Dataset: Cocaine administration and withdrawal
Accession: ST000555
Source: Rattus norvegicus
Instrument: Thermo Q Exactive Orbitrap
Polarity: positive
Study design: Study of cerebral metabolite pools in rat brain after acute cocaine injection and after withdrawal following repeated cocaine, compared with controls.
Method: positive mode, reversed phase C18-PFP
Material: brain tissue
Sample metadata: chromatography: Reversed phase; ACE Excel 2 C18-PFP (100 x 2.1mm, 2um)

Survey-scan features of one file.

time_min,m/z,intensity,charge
0.62,213.2,3.4e5,-
0.62,194.1,3.4e5,-
0.62,178.2,1.8e5,-
0.63,156.2,1.5e6,1
0.63,128.1,2.2e5,-
0.63,197.2,1.7e5,-
0.64,104.2,2.3e7,1
0.64,175.2,6.2e6,1
0.64,253.0,5.3e5,-
0.64,266.2,2.3e5,-
0.64,329.8,2.2e5,-
0.64,224.2,4.2e5,1
0.64,133.2,1.6e5,-
0.65,90.1,2.7e7,1
0.65,184.1,9.3e5,-
0.65,178.9,8.1e5,-
0.65,216.1,4.7e5,1
0.65,215.0,2.7e5,-
0.65,151.1,2.1e5,-
0.66,277.1,8.6e5,1
0.66,269.9,4.6e5,1
0.66,276.4,2.7e5,-
0.66,209.0,1.3e5,1
0.66,258.2,3.9e6,1
0.66,162.2,3.9e6,1
0.66,120.1,2.2e6,-
0.66,306.9,2.4e5,1
0.66,132.2,2.4e5,-
0.66,299.9,1.9e5,1
0.67,148.1,7.3e6,1
0.67,334.4,5.0e5,-
0.67,207.9,2.2e5,-
0.67,291.2,1.6e5,1
0.67,180.1,1.3e5,-
0.67,198.1,7.3e5,1
0.67,252.1,5.6e5,1
0.67,327.7,2.4e5,1
0.67,265.1,1.3e5,-
0.68,121.2,6.8e5,1
0.68,334.8,3.5e5,1
0.68,349.9,1.7e5,1
0.68,357.0,1.4e5,1
0.69,166.1,1.2e6,1
0.69,170.1,5.0e5,1
0.69,169.2,4.6e5,-
0.69,248.1,1.9e5,1
0.69,187.9,1.7e5,-
0.69,472.7,1.5e5,1
0.69,241.1,1.5e5,-
0.69,183.1,1.2e5,-
0.69,285.9,1.4e6,1
0.69,278.9,1.0e6,1
0.69,118.2,8.5e5,-
0.69,285.2,2.8e5,-
0.69,205.2,2.5e5,1
0.69,465.7,1.9e5,1
0.71,146.2,5.7e5,-
0.71,99.1,4.2e5,-
0.71,282.1,2.7e5,1
0.71,153.1,2.6e5,-
0.71,538.6,1.8e5,1
0.71,222.1,1.7e5,1
0.71,197.0,1.3e5,-
0.71,191.0,1.2e6,1
0.71,440.8,1.0e6,1
0.71,173.1,3.0e5,-
0.71,310.1,2.5e5,1
0.71,127.2,2.2e5,1
0.71,880.4,1.5e5,1
0.72,93.1,9.8e6,1
0.72,111.0,1.2e6,1
0.72,104.2,1.1e6,1
0.72,185.0,8.6e5,-
0.72,110.3,7.5e5,-
0.72,782.7,6.7e5,1
0.72,684.8,4.6e5,1
0.72,324.9,2.1e5,-
0.72,514.8,2.1e5,1
0.73,157.1,1.1e6,1
0.73,203.2,6.4e5,1
0.73,360.0,2.2e5,-
0.73,342.8,1.4e5,-
0.73,207.1,1.8e5,-
0.74,116.1,3.8e7,1
0.74,231.0,9.9e5,1
0.74,207.8,5.0e5,1
0.74,457.9,3.7e5,1
0.74,213.8,1.2e5,-
0.75,176.1,1.2e5,-
0.77,190.2,1.2e5,-
0.78,352.9,3.0e5,1
0.79,272.0,3.9e5,1
0.79,508.8,2.9e5,1
0.79,198.1,2.7e5,1
0.79,758.7,2.2e5,1
0.80,602.8,3.2e5,1
0.81,175.1,1.2e6,-
0.81,124.9,5.1e5,-
0.82,522.0,5.0e5,1
0.82,504.7,3.4e5,1
0.82,486.8,2.4e5,1
0.82,168.1,1.5e5,-
0.83,176.2,1.1e6,1
0.83,306.1,1.6e5,1
0.84,255.0,1.5e6,1
0.86,150.1,1.2e6,1
0.87,135.1,1.5e5,-
0.88,228.1,6.0e5,1
0.88,102.2,2.3e5,-
0.89,666.9,4.8e5,1
0.89,683.9,3.3e5,1
0.89,666.2,1.3e5,-
0.90,278.1,8.6e5,1
0.90,160.2,3.3e5,1
0.90,219.2,2.2e5,1
0.92,136.1,1.7e5,-
0.93,174.1,4.9e5,-
0.93,257.1,1.5e5,1
0.94,207.1,1.6e5,1
0.95,118.1,4.0e7,1
0.95,784.0,8.6e5,1
0.95,209.8,4.4e5,1
0.96,234.8,2.0e6,1
0.96,177.9,1.3e5,-
0.96,146.2,6.4e5,1
0.96,244.1,3.3e5,1
0.96,234.3,2.8e5,-
0.96,209.1,1.2e5,-
1.01,130.2,7.5e5,1
1.01,217.1,2.5e5,1
1.02,113.1,7.0e5,1
1.02,104.2,4.1e5,-
1.02,189.2,2.7e5,1
1.03,324.0,2.4e5,-
1.03,245.1,2.1e5,-
1.04,846.0,3.5e5,1
1.05,828.8,7.1e5,1
1.05,167.1,1.4e5,-
1.06,256.1,1.3e5,1
1.07,170.1,8.9e6,1
1.07,998.0,1.9e5,1
1.07,91.2,2.6e5,-
1.07,109.1,1.2e5,-
1.08,130.2,2.3e5,-
1.08,185.1,2.3e5,-
1.09,169.1,1.3e6,-
1.09,336.9,4.7e5,1
1.09,504.5,2.9e5,1
1.09,176.0,1.2e5,-
1.09,656.2,1.3e5,-
1.10,153.1,2.0e7,1
1.10,124.1,1.5e6,-
1.10,992.8,1.2e5,1
1.11,488.6,1.8e5,1
1.11,304.8,1.8e5,-
1.11,150.1,1.1e7,1
1.11,198.1,6.2e5,1
1.11,301.7,1.7e5,1
1.12,297.6,3.8e5,1
1.12,990.8,3.3e5,1
1.12,300.8,1.6e5,-
1.12,316.9,1.2e5,1
1.13,280.1,4.0e6,1
1.13,149.0,1.7e6,-
1.13,166.0,9.8e5,1
1.13,180.9,1.5e5,-
1.13,131.2,1.4e5,-
1.14,137.1,2.8e6,1
1.14,247.2,6.0e5,1
1.14,123.1,2.9e5,-
1.14,230.2,1.8e5,1
1.14,114.2,6.7e5,1
1.21,282.2,1.3e5,-
1.23,657.8,2.1e5,1
1.24,316.2,3.6e5,1
1.24,658.1,2.2e5,1
1.24,747.8,2.1e5,1
1.24,739.7,2.1e5,1
1.24,739.0,2.5e5,-
1.24,346.2,1.6e5,1
1.25,828.7,1.6e5,-
1.26,820.2,2.8e5,1
1.26,972.4,2.5e5,-
1.26,896.0,1.3e5,-
1.26,896.8,1.3e5,-
1.27,153.1,2.1e6,1
1.27,304.9,3.2e5,1
1.27,202.2,2.8e5,1
1.27,901.1,1.6e5,-
1.27,977.1,1.5e5,-
1.27,259.0,5.9e5,1
1.27,312.1,4.2e5,1
1.27,281.9,1.4e5,-
1.27,982.2,1.3e5,-
1.28,124.2,5.7e5,-
1.28,107.1,4.0e5,-
1.28,139.0,3.4e5,1
1.28,330.7,1.9e5,-
1.28,221.1,1.7e5,-
1.29,225.1,3.1e6,1
